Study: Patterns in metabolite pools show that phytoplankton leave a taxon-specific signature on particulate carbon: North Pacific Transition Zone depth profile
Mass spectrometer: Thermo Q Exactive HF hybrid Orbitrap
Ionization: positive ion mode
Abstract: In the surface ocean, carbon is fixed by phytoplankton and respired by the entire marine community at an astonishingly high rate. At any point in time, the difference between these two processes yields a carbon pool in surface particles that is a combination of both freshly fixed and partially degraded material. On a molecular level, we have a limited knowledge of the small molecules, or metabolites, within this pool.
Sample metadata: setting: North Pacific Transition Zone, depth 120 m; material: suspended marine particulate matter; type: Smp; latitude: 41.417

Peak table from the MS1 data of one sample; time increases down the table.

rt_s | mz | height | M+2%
492 | 163.033 | 5.3e4 | -
492 | 257.165 | 3.7e4 | -
493 | 138.066 | 1.8e5 | -
493 | 115.087 | 1.8e5 | -
493 | 142.098 | 1.7e5 | -
493 | 154.097 | 1.7e5 | -
493 | 145.097 | 1.6e5 | -
493 | 131.082 | 1.6e5 | -
493 | 170.092 | 1.4e5 | -
493 | 114.066 | 1.4e5 | -
493 | 99.092 | 1.2e5 | -
493 | 100.040 | 1.0e5 | -
493 | 169.108 | 1.0e5 | -
493 | 105.066 | 1.0e5 | -
493 | 137.082 | 9.8e4 | -
493 | 100.051 | 9.8e4 | -
493 | 117.102 | 8.2e4 | -
493 | 88.051 | 7.6e4 | -
493 | 179.093 | 7.3e4 | -
493 | 184.108 | 7.3e4 | -
493 | 103.051 | 7.3e4 | -
493 | 152.118 | 7.2e4 | -
493 | 158.092 | 7.2e4 | -
493 | 139.098 | 7.1e4 | -
493 | 115.050 | 7.1e4 | -
493 | 89.035 | 7.0e4 | -
493 | 132.077 | 6.6e4 | -
493 | 182.129 | 6.2e4 | -
493 | 172.110 | 6.1e4 | -
493 | 141.102 | 5.6e4 | -
493 | 102.075 | 5.6e4 | -
493 | 130.061 | 4.9e4 | -
493 | 159.113 | 4.9e4 | -
493 | 159.076 | 4.8e4 | -
493 | 227.523 | 4.3e4 | -
493 | 167.060 | 3.7e4 | -
494 | 196.144 | 3.8e4 | -
494 | 204.087 | 3.3e4 | -
495 | 196.097 | 6.5e4 | -
495 | 199.181 | 4.0e4 | -
495 | 121.072 | 3.6e4 | -
496 | 313.000 | 1.1e5 | -
496 | 166.050 | 5.9e4 | -
496 | 269.011 | 5.1e4 | -
496 | 396.037 | 3.5e4 | -
496 | 439.211 | 3.1e4 | -
497 | 199.042 | 1.2e5 | -
497 | 182.032 | 1.2e5 | -
497 | 225.021 | 9.9e4 | -
497 | 183.073 | 7.9e4 | -
497 | 354.051 | 5.7e4 | -
497 | 163.087 | 4.0e4 | -
497 | 166.109 | 3.8e4 | -
497 | 126.111 | 3.4e4 | -
497 | 249.123 | 3.3e4 | -
497 | 153.139 | 3.2e4 | -
498 | 356.938 | 5.7e4 | -
498 | 192.113 | 4.2e4 | -
498 | 161.096 | 4.1e4 | -
498 | 245.150 | 3.6e4 | -
498 | 189.062 | 3.4e4 | -
498 | 168.088 | 3.0e4 | -
499 | 148.039 | 4.4e4 | -
499 | 179.118 | 3.4e4 | -
499 | 105.045 | 3.3e4 | -
500 | 133.105 | 3.7e4 | -
500 | 124.037 | 3.0e4 | -
501 | 174.112 | 1.8e5 | -
501 | 185.092 | 1.5e5 | -
501 | 297.160 | 4.3e4 | -
501 | 204.982 | 3.8e4 | -
501 | 256.079 | 3.7e4 | -
501 | 168.102 | 3.0e4 | -
502 | 198.112 | 1.2e5 | -
502 | 140.038 | 6.0e4 | -
502 | 200.128 | 5.9e4 | -
502 | 153.066 | 5.2e4 | -
502 | 209.084 | 5.1e4 | -
502 | 149.071 | 4.6e4 | -
502 | 154.086 | 3.8e4 | -
502 | 142.123 | 3.4e4 | -
502 | 269.035 | 3.0e4 | -
503 | 153.054 | 9.6e4 | -
503 | 206.980 | 4.6e4 | -
503 | 153.041 | 4.1e4 | -
503 | 227.520 | 4.0e4 | -
503 | 261.160 | 3.9e4 | -
503 | 156.138 | 3.7e4 | -
503 | 279.019 | 3.5e4 | -
503 | 124.112 | 3.1e4 | -
504 | 135.030 | 6.2e4 | -
504 | 249.185 | 4.2e4 | -
504 | 256.263 | 3.6e4 | -
504 | 196.144 | 3.3e4 | -
505 | 174.039 | 5.6e4 | -
505 | 204.124 | 3.8e4 | -
505 | 311.020 | 3.5e4 | -
505 | 177.055 | 3.5e4 | -
505 | 256.166 | 3.2e4 | -
506 | 198.080 | 1.0e5 | -
506 | 150.112 | 5.1e4 | -
507 | 60.056 | 3.5e4 | -
507 | 147.121 | 3.0e4 | -
508 | 228.080 | 5.3e4 | -
508 | 146.092 | 4.7e4 | -
508 | 85.051 | 3.4e4 | -
508 | 177.077 | 3.3e4 | -
509 | 87.092 | 1.9e5 | -
511 | 211.144 | 3.6e4 | -
513 | 125.130 | 6.6e4 | -
513 | 154.086 | 3.6e4 | -
514 | 86.072 | 3.4e4 | -
514 | 155.118 | 3.2e4 | -
515 | 105.043 | 8.4e4 | -
515 | 152.070 | 7.7e4 | -
515 | 244.988 | 3.7e4 | -
516 | 206.139 | 5.3e4 | -
516 | 274.274 | 4.0e4 | -
516 | 163.087 | 3.4e4 | -
517 | 509.894 | 6.0e4 | -
517 | 332.186 | 3.2e4 | -
517 | 147.047 | 1.8e5 | -
517 | 162.103 | 6.1e4 | -
517 | 261.160 | 3.4e4 | -
517 | 184.133 | 3.2e4 | -
517 | 169.108 | 3.1e4 | -
518 | 171.076 | 5.7e4 | -
518 | 246.986 | 4.8e4 | -
518 | 127.140 | 3.8e4 | -
518 | 138.091 | 3.4e4 | -
519 | 183.161 | 8.5e4 | -
519 | 609.740 | 7.7e4 | -
519 | 260.891 | 4.3e4 | -
519 | 185.957 | 3.9e4 | -
519 | 207.018 | 3.7e4 | -
519 | 719.879 | 3.2e4 | -
520 | 427.023 | 7.6e4 | -
520 | 152.047 | 6.8e4 | -
520 | 414.939 | 6.2e4 | -
520 | 170.048 | 3.9e4 | -
521 | 284.908 | 1.2e5 | -
521 | 270.148 | 4.3e4 | -
521 | 169.008 | 3.7e4 | -
521 | 251.985 | 3.6e4 | -
521 | 154.086 | 3.1e4 | -
521 | 153.139 | 3.0e4 | -
522 | 181.105 | 1.4e5 | -
522 | 438.783 | 1.3e5 | -
522 | 436.786 | 1.0e5 | -
522 | 82.066 | 3.7e4 | -
522 | 409.840 | 3.4e4 | -
522 | 131.162 | 3.1e4 | -
523 | 508.792 | 1.8e5 | -
523 | 130.050 | 1.1e5 | -
523 | 202.966 | 7.6e4 | -
523 | 337.835 | 7.0e4 | -
523 | 168.065 | 3.7e4 | -
523 | 122.097 | 3.7e4 | -
524 | 287.902 | 5.7e4 | -
524 | 115.061 | 4.6e4 | -
526 | 393.761 | 5.9e4 | -
526 | 297.886 | 3.9e4 | -
527 | 506.794 | 1.9e5 | -
527 | 243.958 | 1.3e5 | -
527 | 343.828 | 1.1e5 | -
527 | 242.880 | 1.1e5 | -
527 | 308.892 | 1.0e5 | -
527 | 510.789 | 9.6e4 | -
527 | 298.806 | 6.5e4 | -
527 | 313.143 | 5.1e4 | -
527 | 302.912 | 5.1e4 | -
527 | 469.724 | 3.9e4 | -
527 | 216.085 | 3.7e4 | -
527 | 128.107 | 3.4e4 | -
527 | 202.108 | 3.4e4 | -
528 | 601.748 | 1.2e5 | -
528 | 314.886 | 1.1e5 | -
528 | 440.781 | 1.0e5 | -
528 | 423.027 | 7.2e4 | -
528 | 300.804 | 6.7e4 | -
528 | 317.831 | 5.5e4 | -
528 | 188.951 | 4.7e4 | -
528 | 467.726 | 4.0e4 | -
528 | 95.048 | 3.3e4 | -
528 | 243.149 | 3.1e4 | -
528 | 717.881 | 3.0e4 | -
528 | 425.025 | 1.4e5 | -
528 | 504.795 | 9.6e4 | -
528 | 240.882 | 5.1e4 | -
528 | 442.779 | 3.8e4 | -
528 | 301.882 | 3.4e4 | -
529 | 241.960 | 1.5e5 | -
529 | 228.134 | 1.3e5 | -
529 | 244.878 | 6.1e4 | -
529 | 315.833 | 5.5e4 | -
529 | 95.546 | 4.1e4 | -
529 | 211.144 | 3.1e4 | -
530 | 85.051 | 3.9e4 | -
531 | 342.832 | 3.6e4 | -
531 | 100.059 | 3.4e4 | -
